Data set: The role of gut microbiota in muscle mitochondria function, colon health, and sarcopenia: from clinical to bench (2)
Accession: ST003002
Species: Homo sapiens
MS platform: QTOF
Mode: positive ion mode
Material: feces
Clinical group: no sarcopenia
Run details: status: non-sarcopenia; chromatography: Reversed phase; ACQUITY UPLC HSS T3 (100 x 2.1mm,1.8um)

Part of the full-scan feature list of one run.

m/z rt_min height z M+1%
130.159 0.14 3.6e2 - -
959.960 0.17 2.6e2 - -
959.959 0.30 2.7e2 - -
130.159 0.37 2.9e2 - -
959.960 0.41 2.5e2 - -
925.013 0.42 3.3e2 - -
158.964 0.62 3.2e2 - -
130.159 0.62 3.1e2 - -
400.069 0.68 1.4e3 - -
112.895 0.68 8.4e2 - -
442.957 0.68 8.0e2 - -
451.129 0.68 7.6e2 - -
460.090 0.68 6.1e2 - -
284.972 0.68 5.6e2 - -
540.933 0.69 1.2e3 - -
463.012 0.69 9.4e2 - -
380.925 0.69 6.8e2 - -
365.036 0.69 4.5e2 - -
114.893 0.69 3.6e2 - -
236.915 0.70 1.4e3 - -
398.923 0.70 1.3e3 - -
318.919 0.70 1.3e3 - -
476.903 0.70 9.8e2 - -
528.846 0.70 9.0e2 - -
654.883 0.70 9.0e2 - -
594.876 0.70 8.6e2 - -
574.879 0.70 7.8e2 - -
638.909 0.70 6.2e2 - -
480.924 0.70 6.1e2 - -
220.942 0.70 5.1e2 - -
211.141 0.73 6.8e2 - -
226.867 0.73 5.5e2 - -
129.139 0.74 7.3e2 - -
145.170 0.77 1.0e3 - -
226.132 0.77 5.9e2 - -
197.990 0.78 4.4e2 - -
316.919 0.78 1.3e3 - -
378.926 0.78 7.2e2 - -
138.939 0.78 6.6e2 - -
184.074 0.79 5.6e2 - -
193.998 0.80 1.0e3 - -
325.200 0.80 9.7e2 - -
279.998 0.80 6.0e2 - -
187.113 0.81 1.1e3 - -
107.127 0.81 9.1e2 - -
334.182 0.81 7.4e2 - -
201.160 0.81 5.3e2 - -
167.116 0.82 8.8e2 - -
108.081 0.82 4.8e2 - -
123.092 0.83 6.8e2 - -
237.160 0.83 4.7e2 - -
242.043 0.83 4.1e2 - -
78.034 0.83 1.3e3 - -
296.226 0.83 1.2e3 - -
277.212 0.83 1.2e3 - -
55.055 0.83 1.1e3 - -
116.071 0.83 1.0e3 - -
282.180 0.83 1.0e3 - -
70.066 0.83 9.5e2 - -
124.040 0.83 9.3e2 - -
136.087 0.83 9.2e2 - -
253.191 0.83 9.2e2 - -
87.045 0.83 8.8e2 - -
361.281 0.83 8.8e2 - -
83.050 0.83 5.6e2 - -
149.107 0.83 4.9e2 - -
157.098 0.83 4.0e2 - -
130.086 0.84 1.2e3 - -
84.045 0.84 4.6e2 - -
205.118 0.84 4.4e2 - -
245.150 0.85 1.3e3 - -
150.103 0.85 1.2e3 - -
439.120 0.85 7.2e2 - -
185.129 0.85 5.4e2 - -
137.107 0.85 4.9e2 - -
103.039 0.85 3.4e2 - -
75.092 0.88 5.0e2 - -
130.513 0.88 3.6e2 - -
117.023 0.88 6.7e2 - -
225.010 0.88 6.2e2 - -
73.975 0.88 5.2e2 - -
317.040 0.88 4.9e2 - -
402.999 0.88 4.8e2 - -
416.978 0.88 4.7e2 - -
102.000 0.88 2.8e2 - -
89.108 0.89 1.2e3 - -
81.991 0.89 1.2e3 - -
116.978 0.89 1.2e3 - -
122.500 0.89 1.1e3 - -
401.001 0.89 1.1e3 - -
74.479 0.89 1.0e3 - -
385.028 0.89 8.4e2 - -
240.988 0.89 7.5e2 - -
333.017 0.89 6.8e2 - -
322.990 0.89 5.4e2 - -
119.119 0.89 5.3e2 - -
259.249 0.89 5.1e2 - -
68.050 0.90 1.2e3 - -
200.176 0.90 1.1e3 - -
145.170 0.90 1.0e3 - -
339.107 0.90 8.8e2 - -
178.985 0.90 8.8e2 - -
334.978 0.90 7.9e2 - -
122.003 0.90 7.3e2 - -
131.154 0.90 6.5e2 - -
69.070 0.90 6.1e2 - -
117.102 0.90 6.0e2 - -
85.077 0.90 5.4e2 - -
274.967 0.90 5.2e2 - -
412.992 0.90 4.8e2 - -
278.953 0.90 4.7e2 - -
242.186 0.90 3.5e2 - -
262.980 0.90 2.9e2 - -
74.983 0.91 1.2e3 - -
203.222 0.91 6.2e2 - -
158.166 0.91 4.7e2 - -
198.967 0.91 3.1e2 - -
185.164 0.92 1.2e3 - -
180.981 0.92 6.4e2 - -
75.982 0.92 3.4e2 - -
196.957 0.92 3.1e2 - -
99.012 0.92 2.7e2 - -
242.000 0.93 9.7e2 - -
276.981 0.93 9.1e2 - -
244.201 0.93 4.2e2 - -
214.981 0.93 3.6e2 - -
278.977 0.93 3.1e2 - -
83.493 0.93 1.1e3 - -
177.993 0.93 7.9e2 - -
194.962 0.93 7.4e2 - -
257.978 0.94 1.1e3 - -
236.176 0.94 1.0e3 - -
213.124 0.94 7.2e2 - -
351.975 0.94 7.2e2 - -
229.129 0.94 6.1e2 - -
243.133 0.94 5.0e2 - -
223.144 0.94 5.0e2 - -
219.134 0.94 4.5e2 - -
143.117 0.94 4.4e2 - -
179.964 0.94 4.1e2 - -
274.186 0.94 3.4e2 - -
203.150 0.95 9.0e2 - -
98.993 0.95 8.0e2 - -
124.040 0.95 8.0e2 - -
132.138 0.95 7.3e2 - -
229.155 0.95 7.2e2 - -
123.055 0.95 6.6e2 - -
137.046 0.95 5.5e2 - -
87.045 0.95 4.7e2 - -
301.259 0.96 1.3e3 - -
116.107 0.96 1.1e3 - -
56.050 0.96 8.4e2 - -
159.149 0.96 6.6e2 - -
227.138 0.96 6.1e2 - -
399.144 0.96 5.9e2 - -
139.058 0.96 3.6e2 - -
55.055 0.97 1.3e3 - -
123.092 0.97 9.4e2 - -
83.050 0.97 8.8e2 - -
165.103 0.97 6.9e2 - -
140.071 0.97 6.4e2 - -
153.102 0.97 6.0e2 - -
201.160 0.98 8.5e2 - -
292.959 0.98 7.9e2 - -
135.092 0.98 7.1e2 - -
51.477 0.98 6.5e2 - -
150.951 0.98 5.6e2 - -
171.113 0.98 5.5e2 - -
357.223 0.98 4.3e2 - -
62.019 0.98 3.9e2 - -
108.081 0.98 1.2e3 - -
239.139 0.98 9.6e2 - -
214.945 0.98 5.5e2 - -
259.140 0.98 4.8e2 - -
147.114 0.98 3.3e2 - -
91.481 0.98 3.2e2 - -
102.091 0.99 9.3e2 - -
209.964 0.99 7.0e2 - -
84.045 0.99 2.9e2 - -
122.072 1.00 1.3e3 - -
61.012 1.00 9.9e2 - -
98.497 1.00 5.8e2 - -
192.052 1.00 4.8e2 - -
249.979 1.00 3.2e2 - -
78.014 1.00 3.1e2 - -
272.975 1.00 3.0e2 - -
144.138 1.01 7.4e2 - -
270.976 1.01 6.8e2 - -
65.994 1.01 6.4e2 - -
233.150 1.01 3.2e2 - -
329.988 1.02 1.1e3 - -
105.982 1.02 9.3e2 - -
117.055 1.02 5.1e2 - -
138.000 1.02 4.4e2 - -
103.123 1.03 1.2e3 - -
69.070 1.03 7.5e2 - -
72.045 1.03 4.9e2 - -
176.129 1.03 1.2e3 - -
140.053 1.03 1.1e3 - -
189.159 1.03 2.9e2 - -
99.092 1.04 1.2e3 - -
237.159 1.04 5.9e2 - -
175.144 1.04 5.8e2 - -
491.245 1.06 1.2e3 - -
139.051 1.08 1.1e3 - -
205.118 1.08 6.1e2 - -
151.123 1.08 1.2e3 - -
112.050 1.08 1.1e3 - -
179.964 1.09 2.9e2 - -
173.165 1.11 1.1e3 - -
185.128 1.11 1.0e3 - -
125.107 1.11 4.8e2 - -
104.071 1.11 3.3e2 - -
171.149 1.11 3.1e2 - -
294.181 1.11 2.8e2 - -
104.053 1.12 1.4e3 - -
56.050 1.12 5.7e2 - -
310.212 1.12 5.7e2 - -
110.072 1.12 3.6e2 - -
159.028 1.13 1.4e3 - -
152.057 1.13 1.2e3 - -
260.160 1.13 1.2e3 - -
123.044 1.13 1.1e3 - -
231.145 1.13 1.1e3 - -
226.108 1.13 1.0e3 - -
246.144 1.13 9.1e2 - -
175.108 1.13 9.0e2 - -
227.139 1.13 8.9e2 - -
199.108 1.13 8.0e2 - -
375.224 1.13 7.7e2 - -
245.150 1.13 7.6e2 - -
357.158 1.13 7.4e2 - -
246.182 1.13 7.3e2 - -
102.055 1.13 5.3e2 - -
173.140 1.13 5.2e2 - -
187.108 1.13 5.1e2 - -
389.239 1.13 4.6e2 - -
175.001 1.13 4.1e2 - -
232.125 1.13 3.8e2 - -
126.067 1.13 3.7e2 - -
170.081 1.13 3.6e2 - -
143.118 1.13 3.5e2 - -
94.041 1.13 3.3e2 - -
70.066 1.13 1.0e3 - -
269.161 1.13 8.0e2 - -
110.035 1.13 6.8e2 - -
91.055 1.13 5.6e2 - -
317.218 1.13 4.7e2 - -
122.072 1.13 4.5e2 - -
119.050 1.13 4.3e2 - -
287.244 1.13 3.8e2 - -
330.154 1.14 6.7e2 - -
147.113 1.14 4.3e2 - -
186.124 1.14 3.7e2 - -
289.140 1.14 3.7e2 - -
126.103 1.14 3.6e2 - -
261.198 1.14 2.6e2 - -
359.265 1.14 2.6e2 - -
113.035 1.15 7.3e2 - -
278.117 1.15 5.0e2 - -
215.102 1.15 4.8e2 - -
130.086 1.15 4.1e2 - -
207.080 1.15 4.1e2 - -
255.134 1.15 3.4e2 - -
341.170 1.16 6.3e2 - -
84.045 1.16 5.4e2 - -
252.977 1.16 2.5e2 - -
229.118 1.17 9.2e2 - -
77.039 1.17 5.8e2 - -
177.993 1.18 4.6e2 - -
213.123 1.18 4.0e2 - -
198.160 1.18 4.5e2 - -
268.027 1.19 4.5e2 - -
251.106 1.19 4.2e2 - -
230.114 1.20 9.0e2 - -
305.055 1.20 5.9e2 - -
308.083 1.20 4.3e2 - -
226.118 1.21 5.5e2 - -
214.092 1.21 3.8e2 - -
136.062 1.21 3.0e2 - -
202.143 1.22 1.0e3 - -
238.094 1.22 1.2e3 - -
226.155 1.22 5.9e2 - -
221.094 1.22 5.1e2 - -
235.992 1.23 9.5e2 - -
239.022 1.23 9.2e2 - -
186.054 1.23 4.1e2 - -
324.214 1.23 3.9e2 - -
219.048 1.23 3.0e2 - -
167.023 1.23 2.9e2 - -
261.144 1.24 1.4e3 1 20
161.092 1.24 1.3e3 - -
143.082 1.24 8.6e2 - -
202.032 1.24 5.4e2 - -
113.994 1.24 4.2e2 - -
283.057 1.24 3.8e2 - -
221.027 1.25 5.9e2 - -
346.196 1.25 5.9e2 - -
209.129 1.25 4.2e2 - -
183.074 1.25 3.8e2 - -
224.127 1.25 3.0e2 - -
174.124 1.26 8.4e2 - -
156.980 1.26 5.7e2 - -
331.233 1.26 4.5e2 - -
189.159 1.27 8.8e2 - -
269.113 1.27 6.0e2 - -
242.113 1.27 5.3e2 - -
170.093 1.27 2.6e2 - -
146.118 1.27 1.2e3 - -
196.097 1.27 7.8e2 - -
270.133 1.27 5.6e2 - -
251.074 1.27 4.4e2 - -
294.154 1.27 4.1e2 - -
239.102 1.28 6.3e2 - -
267.056 1.28 5.8e2 - -
177.993 1.28 4.6e2 - -
82.015 1.28 4.5e2 - -
264.109 1.28 4.3e2 - -
192.018 1.28 4.2e2 - -
159.029 1.28 4.2e2 - -
246.181 1.28 2.4e2 - -
185.997 1.29 1.2e3 - -
138.092 1.29 7.8e2 - -
406.171 1.29 4.9e2 - -
204.008 1.29 4.2e2 - -
77.039 1.29 4.0e2 - -
103.055 1.29 3.9e2 - -
110.035 1.29 3.8e2 - -
255.169 1.29 3.7e2 - -
201.007 1.29 3.2e2 - -
234.087 1.29 3.2e2 - -
296.124 1.29 3.2e2 - -
74.060 1.30 1.3e3 - -
272.107 1.30 1.2e3 - -
318.159 1.30 7.9e2 - -
249.064 1.30 4.3e2 - -
130.087 1.30 3.9e2 - -
413.213 1.30 3.6e2 - -
151.123 1.30 2.8e2 - -
173.165 1.31 6.6e2 - -
156.113 1.31 3.9e2 - -
238.106 1.31 3.1e2 - -
306.080 1.32 4.0e2 - -
125.071 1.32 3.0e2 - -
171.149 1.32 2.9e2 - -
98.962 1.32 6.2e2 - -
56.966 1.32 4.5e2 - -
310.139 1.32 3.8e2 - -
253.118 1.33 7.3e2 - -
225.122 1.33 5.1e2 - -
231.080 1.33 4.4e2 - -
237.087 1.33 3.2e2 - -
300.144 1.34 1.0e3 - -
160.097 1.35 8.2e2 - -
283.128 1.35 5.6e2 - -
171.981 1.35 2.6e2 - -
110.060 1.36 9.3e2 - -
494.208 1.36 4.4e2 - -
126.022 1.37 4.5e2 - -
126.066 1.37 3.4e2 - -
212.103 1.37 1.1e3 - -
179.964 1.37 6.6e2 - -
88.076 1.37 4.2e2 - -
89.108 1.37 3.5e2 - -
107.049 1.39 7.0e2 - -
277.191 1.39 6.5e2 - -
268.202 1.39 3.4e2 - -
142.953 1.39 2.8e2 - -
189.991 1.39 2.7e2 - -
206.118 1.40 7.1e2 - -
80.050 1.41 7.1e2 - -
213.124 1.41 3.6e2 - -
86.061 1.42 1.1e3 - -
239.137 1.42 6.7e2 - -
160.108 1.42 5.1e2 - -
91.015 1.42 4.0e2 - -
224.127 1.42 3.6e2 - -
69.516 1.42 3.0e2 - -
159.970 1.42 2.8e2 - -
375.214 1.42 2.6e2 - -
153.066 1.42 5.3e2 - -
267.097 1.42 3.9e2 - -
189.124 1.44 1.4e3 - -
196.952 1.46 3.7e2 - -
130.050 1.46 3.5e2 - -
173.079 1.47 3.6e2 - -
83.061 1.47 1.2e3 - -
177.954 1.47 3.5e2 - -
61.527 1.47 2.8e2 - -
68.050 1.48 8.0e2 - -
191.022 1.48 7.2e2 - -
150.077 1.48 5.7e2 - -
253.118 1.48 3.9e2 - -
204.111 1.48 3.9e2 - -
96.962 1.50 3.4e2 - -
190.989 1.50 3.0e2 - -
141.005 1.51 3.8e2 - -
199.144 1.52 4.8e2 - -
159.970 1.52 2.7e2 - -
205.969 1.53 6.3e2 - -
